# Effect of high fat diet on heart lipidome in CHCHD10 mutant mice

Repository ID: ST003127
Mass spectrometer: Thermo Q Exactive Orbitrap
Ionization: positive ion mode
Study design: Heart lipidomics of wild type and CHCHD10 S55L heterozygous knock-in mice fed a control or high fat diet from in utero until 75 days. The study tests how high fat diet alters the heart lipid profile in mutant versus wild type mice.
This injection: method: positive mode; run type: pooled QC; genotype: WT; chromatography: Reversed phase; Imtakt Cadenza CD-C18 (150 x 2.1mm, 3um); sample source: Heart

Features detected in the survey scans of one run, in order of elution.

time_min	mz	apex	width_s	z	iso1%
7.48	552.831	5.0e5	9	-	-
7.48	261.930	4.1e5	9	-	-
7.51	828.602	3.7e6	8	1	44
7.51	1067.207	1.3e6	8	2	92
7.51	608.323	1.3e6	15	-	-
7.51	341.304	1.0e6	8	-	-
7.51	623.411	8.9e5	13	-	-
7.51	809.537	8.1e5	9	-	-
7.51	524.688	3.9e5	15	-	-
7.53	808.032	4.0e6	11	1	38
7.53	1073.749	2.1e6	6	1	79
7.53	1027.667	8.3e5	5	-	-
7.53	758.561	7.6e5	8	-	-
7.53	1109.697	7.5e5	7	-	-
7.53	810.078	6.1e5	12	-	-
7.54	548.358	4.5e6	16	-	-
7.54	679.475	1.1e6	15	-	-
7.54	552.328	8.7e5	12	-	-
7.54	374.362	8.1e5	12	-	-
7.57	655.438	7.8e5	13	-	-
7.57	615.343	6.7e5	6	-	-
7.57	678.470	6.1e5	7	-	-
7.59	649.363	3.1e6	11	1	33
7.59	631.329	1.5e6	9	1	29
7.59	572.367	1.4e6	8	-	-
7.59	687.278	5.7e5	6	-	-
7.59	733.436	4.8e5	4	-	-
7.59	284.330	4.5e5	17	-	-
7.59	582.422	4.2e5	6	-	-
7.61	671.345	8.1e5	16	-	-
7.61	666.309	8.1e5	7	-	-
7.61	588.342	4.0e5	6	-	-
7.64	784.576	7.4e6	9	1	48
7.64	714.534	1.2e6	9	1	41
7.64	452.312	9.1e5	9	1	28
7.66	300.289	1.8e6	9	1	26
7.66	506.420	4.8e5	14	1	38
7.69	442.388	1.2e6	12	1	29
7.69	563.348	5.3e5	6	-	-
7.69	541.366	5.2e5	10	1	32
7.73	314.341	1.4e6	12	1	25
7.73	694.464	1.4e6	10	1	41
7.73	510.355	1.1e6	10	1	24
7.73	940.194	6.8e5	7	1	33
7.73	468.404	6.7e5	10	1	33
7.73	1049.650	4.1e5	9	1	62
7.76	1027.668	3.6e6	12	1	54
7.76	1007.603	2.4e6	13	-	-
7.76	670.509	1.7e6	7	1	40
7.76	650.438	1.1e6	10	1	35
7.76	666.470	6.8e5	12	1	33
7.76	540.446	4.8e5	10	-	-
7.76	1043.641	4.4e5	10	1	71
7.76	854.552	4.3e5	16	1	43
7.76	1005.095	4.2e5	9	-	-
7.78	1005.685	8.4e6	9	1	46
7.78	464.313	8.2e6	10	1	26
7.78	341.304	7.1e6	9	1	21
7.78	1001.591	2.1e6	10	1	64
7.78	986.122	1.1e6	9	1	43
7.78	838.557	5.6e5	17	-	-
7.78	996.610	5.1e5	10	2	122
7.78	876.799	5.1e5	27	1	63
7.78	856.567	4.4e5	13	1	64
7.78	1016.548	4.3e5	12	1	52
7.78	786.599	4.2e5	7	1	59
7.78	421.271	4.2e5	10	-	-
7.78	741.954	4.1e5	7	2	65
7.78	529.398	4.0e5	20	-	-
7.78	814.555	3.9e5	14	1	56
7.81	583.444	8.3e5	9	1	40
7.81	354.336	8.2e5	14	1	27
7.81	566.275	7.3e5	12	-	-
7.81	310.309	7.1e5	9	-	-
7.81	501.297	5.4e5	9	2	57
7.81	993.603	4.4e5	9	2	104
7.81	982.612	3.8e5	9	-	-
7.83	1008.606	1.2e6	13	1	33
7.83	576.401	6.8e5	9	1	29
7.83	874.783	4.5e5	25	1	71
7.83	336.325	4.4e5	14	1	28
7.83	1019.556	4.1e5	12	1	78
7.86	566.381	9.1e5	10	1	30
7.86	1023.571	6.8e5	13	-	-
7.86	989.656	4.1e5	7	-	-
7.86	998.696	4.1e5	9	1	51
7.88	508.339	1.7e6	9	1	28
7.88	1029.584	6.0e5	9	1	59
7.90	526.287	2.9e6	19	1	23
7.90	326.305	2.5e6	10	1	21
7.90	542.261	5.9e5	18	1	25
7.90	340.393	3.8e5	9	1	30
7.93	626.483	1.6e6	8	1	32
7.93	538.386	1.4e6	13	1	27
7.93	902.815	4.9e5	22	-	-
7.93	772.577	3.9e5	9	1	37
7.95	373.211	1.0e6	8	1	21
7.95	664.454	6.5e5	11	1	40
7.95	435.181	4.6e5	9	1	19
7.95	389.185	4.0e5	7	1	26
7.95	367.194	3.9e5	9	-	-
7.98	954.671	6.2e5	9	1	55
8.03	625.364	1.7e6	12	1	33
8.03	530.357	9.0e5	9	1	33
8.03	647.346	5.8e5	10	-	-
8.03	654.331	4.5e5	8	1	38
8.05	508.376	8.7e6	9	1	29
8.06	651.380	3.6e6	11	1	36
8.06	728.552	5.1e5	8	1	46
8.08	673.362	1.2e6	10	1	34
8.08	582.457	9.2e5	8	1	34
8.09	455.392	1.1e6	16	1	15
8.12	910.646	8.1e5	8	1	48
8.13	609.391	6.4e5	9	1	35
8.22	537.333	1.9e6	9	1	30
8.22	684.525	7.8e5	9	1	37
8.22	385.288	6.4e5	10	1	26
8.22	553.307	3.8e5	9	1	29
8.23	515.351	9.1e5	10	1	35
8.25	954.212	4.4e5	9	1	33
8.26	538.430	7.6e5	9	1	28
8.28	866.619	8.5e5	9	1	58
8.29	538.386	7.4e6	11	1	31
8.31	510.392	4.4e6	11	1	29
8.31	282.279	1.2e6	11	1	19
8.34	541.366	3.5e6	10	1	32
8.34	411.303	2.3e6	10	1	21
8.34	678.470	2.2e6	14	1	40
8.34	677.395	1.0e6	11	1	44
8.34	560.368	8.9e5	11	1	32
8.34	532.373	5.9e5	8	1	36
8.34	444.331	4.8e5	8	1	25
8.36	563.348	5.1e6	8	1	31
8.36	907.348	5.0e6	11	1	58
8.36	986.487	4.0e6	10	1	65
8.36	972.471	2.4e6	10	1	68
8.36	930.424	1.2e6	11	1	65
8.36	579.322	9.1e5	10	1	34
8.36	408.308	7.9e5	9	1	29
8.36	523.356	6.4e5	10	-	-
8.36	958.455	6.3e5	10	1	67
8.36	929.405	6.1e5	10	-	-
8.38	923.322	1.9e6	11	1	57
8.38	411.181	6.8e5	10	1	27
8.38	361.166	5.8e5	10	1	24
8.38	418.215	4.8e5	9	1	24
8.41	790.558	1.2e6	11	1	52
8.41	640.498	9.4e5	10	1	41
8.41	846.563	8.3e5	9	1	61
8.41	522.355	4.7e5	9	-	-
8.43	386.325	8.9e5	11	1	21
8.43	569.401	6.6e5	7	1	29
8.46	822.593	7.0e5	10	1	58
8.46	494.404	4.9e5	9	1	35
8.46	757.647	4.7e5	6	1	45
8.47	488.310	8.1e6	10	1	25
8.47	510.293	2.3e6	11	-	-
8.47	931.650	1.5e6	7	1	53
8.47	953.632	9.8e5	7	1	53
8.47	504.284	9.2e5	9	1	24
8.47	975.614	5.1e5	9	1	46
8.47	448.296	4.0e5	8	1	22
8.51	511.296	5.3e5	12	-	-
8.56	492.344	7.5e5	9	-	-
8.59	596.473	7.7e5	9	1	37
8.62	520.421	6.7e6	9	1	32
8.64	503.394	4.0e5	9	-	-
8.64	496.340	1.0e6	16	-	-
8.64	589.365	6.7e5	12	1	36
8.64	778.567	4.3e5	9	1	45
8.64	659.481	4.3e5	9	-	-
8.67	567.383	6.1e5	10	1	35
8.70	326.378	2.9e6	12	1	25
8.72	790.559	1.1e6	13	1	47
8.72	468.346	8.0e5	9	1	27
8.72	637.468	3.9e5	10	2	68
8.74	546.353	1.5e6	9	1	26
8.74	408.308	1.4e6	8	1	24
8.74	822.563	9.1e5	10	1	45
8.74	628.195	8.9e5	10	1	55
8.74	424.282	6.4e5	8	1	27
8.74	812.541	4.0e5	10	1	47
8.74	844.546	3.8e5	9	1	56
8.77	312.362	1.7e6	10	1	21
8.77	552.402	8.3e5	12	1	34
8.77	394.216	7.9e5	13	1	25
8.77	337.167	6.3e5	12	1	18
8.77	574.384	3.8e5	9	1	31
8.79	523.360	1.9e6	8	-	-
8.79	508.436	1.7e6	10	1	37
8.79	518.405	6.6e5	9	1	34
8.79	552.447	5.7e5	9	1	29
8.81	549.376	5.2e5	15	1	37
8.83	539.349	2.7e6	7	1	30
8.83	476.394	2.5e6	9	1	30
8.83	517.367	1.8e6	8	1	30
8.83	387.304	1.1e6	8	1	27
8.83	459.368	8.6e5	9	1	27
8.83	481.350	7.9e5	6	1	32
8.83	968.227	7.6e5	9	1	36
8.83	838.558	6.3e5	18	1	50
8.83	555.323	5.3e5	7	1	29
8.83	309.279	5.0e5	10	1	21
8.83	814.559	4.4e5	13	1	51
8.84	876.800	5.9e5	13	-	-
8.84	902.816	5.2e5	14	-	-
8.84	874.785	4.9e5	13	1	63
8.84	900.801	4.1e5	14	1	63
8.87	788.544	4.4e5	16	1	51
8.89	500.431	6.0e5	10	1	32
8.89	846.563	5.7e5	22	1	55
8.91	544.420	4.2e5	13	1	34
8.94	543.383	3.9e6	8	1	32
8.94	413.319	2.2e6	8	1	25
8.96	581.338	9.1e5	9	1	34
8.96	565.365	4.3e6	9	1	33
9.00	593.442	4.1e5	10	-	-
9.01	786.595	7.4e5	9	1	48
9.08	470.421	4.8e5	9	1	30
9.08	437.324	4.7e5	7	1	23
9.09	432.368	8.6e5	8	1	26
9.10	309.279	7.9e5	9	1	23
9.13	571.429	3.9e5	10	1	21
9.16	578.418	6.3e5	9	1	34
9.17	552.402	6.9e6	10	1	31
9.17	574.384	7.7e5	9	1	33
9.17	651.380	6.3e5	11	1	34
9.18	926.523	1.0e6	10	1	31
9.18	969.484	4.8e5	9	-	-
9.18	942.547	3.8e5	10	1	55
9.19	925.520	2.0e6	10	-	-
9.19	947.502	1.2e6	9	1	55
9.19	337.273	5.7e5	10	-	-
9.20	742.567	1.0e6	9	1	45
9.26	439.335	6.5e5	8	1	28
9.27	569.398	1.3e6	8	1	35
9.29	591.380	1.1e6	9	1	35
9.29	511.283	5.9e5	9	1	31
9.30	552.310	5.7e5	9	1	32
9.36	470.420	7.4e5	10	-	-
9.39	393.297	6.0e5	11	1	24
9.39	698.541	1.5e6	8	1	42
9.48	908.512	4.3e5	9	-	-
9.49	947.501	2.9e6	9	1	52
9.49	907.509	8.2e5	11	-	-
9.49	963.471	4.9e5	9	1	46
9.50	925.520	4.7e6	9	1	50
9.50	969.483	1.1e6	10	1	49
9.50	942.546	8.7e5	9	1	54
9.50	991.465	4.2e5	9	1	48
9.51	337.273	8.5e5	9	1	25
9.51	569.435	4.5e5	8	1	46
9.52	328.321	3.8e6	9	1	22
9.57	368.425	1.5e6	13	1	27
9.60	510.356	4.2e5	8	1	28
9.61	654.515	1.8e6	9	1	37
9.72	679.411	9.4e5	12	1	38
9.78	701.393	4.1e5	10	1	37
9.78	948.504	2.2e6	10	1	32
9.78	653.395	1.1e6	11	1	34
9.78	963.470	6.3e5	10	1	57
9.78	675.377	4.7e5	9	1	36
9.78	985.452	4.7e5	10	1	45
9.80	925.519	7.4e6	9	1	48
9.80	947.501	4.4e6	10	-	-
9.80	907.509	2.0e6	10	1	51
9.80	969.483	1.6e6	11	1	50
9.80	942.546	1.2e6	9	1	51
9.80	991.465	5.5e5	11	1	55
9.84	610.488	1.5e6	8	1	38
10.08	566.463	1.2e6	8	-	-
10.08	284.295	4.1e5	10	1	19
10.08	565.364	9.0e5	10	1	33
10.10	567.466	3.9e5	9	1	22
10.12	822.563	2.4e6	23	1	51
10.12	543.382	7.8e5	8	1	35
10.12	413.319	4.3e5	8	1	26
10.15	569.398	2.1e6	9	1	35
10.15	310.310	1.5e6	9	1	22
10.15	439.335	1.1e6	8	1	28
10.17	591.380	2.3e6	10	1	36
10.17	564.439	4.8e5	9	-	-
10.17	838.559	4.1e5	18	-	-
10.18	821.551	5.2e5	15	-	-
10.21	538.423	1.0e6	9	-	-
10.21	996.258	6.2e5	8	1	41
10.21	820.548	1.0e6	16	-	-
10.23	848.579	4.0e5	23	-	-
10.27	510.452	2.5e6	11	1	34
10.31	703.214	4.0e5	12	-	-
10.32	874.785	4.6e5	15	1	62
10.32	902.815	4.4e5	7	1	64
10.32	900.800	3.8e5	7	-	-
10.33	484.436	4.9e6	11	-	-
10.33	774.564	2.3e6	12	1	50
10.33	800.579	1.2e6	22	1	47
10.33	702.213	6.0e5	12	-	-
10.33	844.545	5.4e5	13	1	53
10.36	485.439	1.6e6	10	1	18
10.36	796.546	9.9e5	8	1	45
10.36	522.436	7.5e5	9	1	35
10.38	846.562	4.4e5	15	-	-
10.41	840.572	3.8e5	14	1	49
10.42	818.589	8.6e5	13	-	-
10.42	876.800	5.4e5	15	-	-
10.45	494.360	3.0e6	10	1	28
10.45	516.342	8.7e5	9	1	31
10.46	927.535	4.9e5	14	-	-
10.46	819.593	4.3e5	14	1	31
10.48	672.505	5.7e5	12	-	-
10.48	824.576	5.4e5	32	1	47
10.54	336.326	1.3e6	9	1	23
10.55	798.564	1.3e6	12	1	48
10.57	772.548	5.5e5	14	1	50
10.64	884.543	4.7e5	10	1	61
10.66	354.409	9.3e6	15	-	-
10.68	355.412	2.4e6	14	-	-
10.68	413.266	4.6e5	22	1	27
10.70	391.284	1.6e6	56	1	27
10.72	340.393	4.5e6	12	-	-
10.72	774.563	8.8e5	10	1	47
10.74	341.397	1.2e6	12	1	12
10.84	927.535	5.8e5	13	1	48
10.84	949.517	3.9e5	13	1	52
10.85	545.398	1.4e6	9	1	37
10.86	567.380	2.0e6	10	1	32
10.86	326.378	5.7e5	11	1	26
10.87	415.335	8.4e5	9	-	-
10.88	441.350	1.3e6	9	1	28
10.88	583.354	4.0e5	9	-	-
10.89	593.395	3.9e6	9	1	35
10.89	571.414	2.8e6	9	-	-
10.89	609.369	7.7e5	9	-	-
10.90	572.417	9.4e5	10	1	17
10.97	393.297	5.1e5	87	-	-
11.22	580.433	1.2e6	10	1	34
11.22	798.564	4.8e5	22	-	-
11.26	597.429	3.9e5	10	-	-
11.27	619.411	6.3e5	10	-	-
11.28	473.318	1.2e6	9	1	32
11.28	574.438	4.1e5	8	1	37
11.40	411.344	6.3e5	10	1	28
11.42	836.543	6.7e5	11	1	53
11.42	498.451	4.4e5	11	-	-
11.43	841.498	3.9e5	11	1	53
11.44	969.483	6.7e5	11	1	52
11.45	925.519	3.5e6	10	1	49
11.45	947.501	1.7e6	10	1	55
11.45	599.503	5.6e5	10	1	42
11.45	942.546	8.3e5	10	1	50
11.52	876.800	4.1e5	2	1	56
11.93	856.511	2.5e6	11	-	-
11.93	812.543	4.6e5	10	-	-
11.93	858.518	4.3e5	10	-	-
11.93	370.404	4.0e5	16	1	30
11.94	878.493	7.5e5	11	1	52
11.94	857.515	1.4e6	11	-	-
12.12	850.594	7.8e5	14	1	53
12.14	852.553	4.4e5	15	1	53
12.14	882.527	4.0e5	12	1	54
12.14	776.231	4.5e5	13	1	74
12.21	802.537	6.4e5	11	1	51
12.22	702.506	4.1e5	11	-	-
12.25	848.579	3.8e5	16	1	53
12.27	771.516	4.8e5	9	1	48
12.27	788.543	1.0e6	10	1	47
12.27	337.273	9.8e5	10	1	26
12.27	793.498	9.0e5	10	1	47
12.36	593.395	4.0e5	10	-	-
12.41	802.594	8.4e5	12	-	-
12.44	803.597	4.3e5	11	-	-
12.46	321.314	2.4e6	10	1	23
12.46	303.304	5.2e5	8	1	24
12.47	360.323	5.6e5	11	1	22
12.48	340.347	1.5e6	10	1	9
12.50	678.684	4.8e5	9	-	-
12.53	854.492	1.4e6	13	-	-
12.55	876.474	5.5e5	12	1	54
12.55	832.510	4.4e6	12	1	53
12.55	855.495	6.7e5	12	-	-
12.59	513.470	5.6e5	13	1	20
12.61	512.466	1.8e6	11	-	-
12.65	850.534	1.9e6	16	1	54
12.67	419.315	9.1e5	39	1	29
12.67	774.563	4.0e5	11	-	-
12.69	612.162	5.0e5	14	1	53
12.69	852.607	3.9e5	14	1	58
12.72	808.583	5.2e5	10	1	48
12.73	826.594	3.4e6	8	1	50
12.73	900.558	1.4e6	10	1	50
12.73	905.513	1.0e6	10	1	55
12.73	623.503	9.1e5	9	1	47
12.73	858.526	6.3e5	11	1	51
12.73	800.578	1.1e6	10	1	48
12.73	822.563	1.0e6	15	-	-
12.73	848.576	8.7e5	11	1	57
12.73	883.531	5.1e5	11	1	64
12.73	790.536	4.3e5	10	-	-
12.76	798.563	1.0e6	9	1	50
12.77	778.536	1.0e6	9	1	46
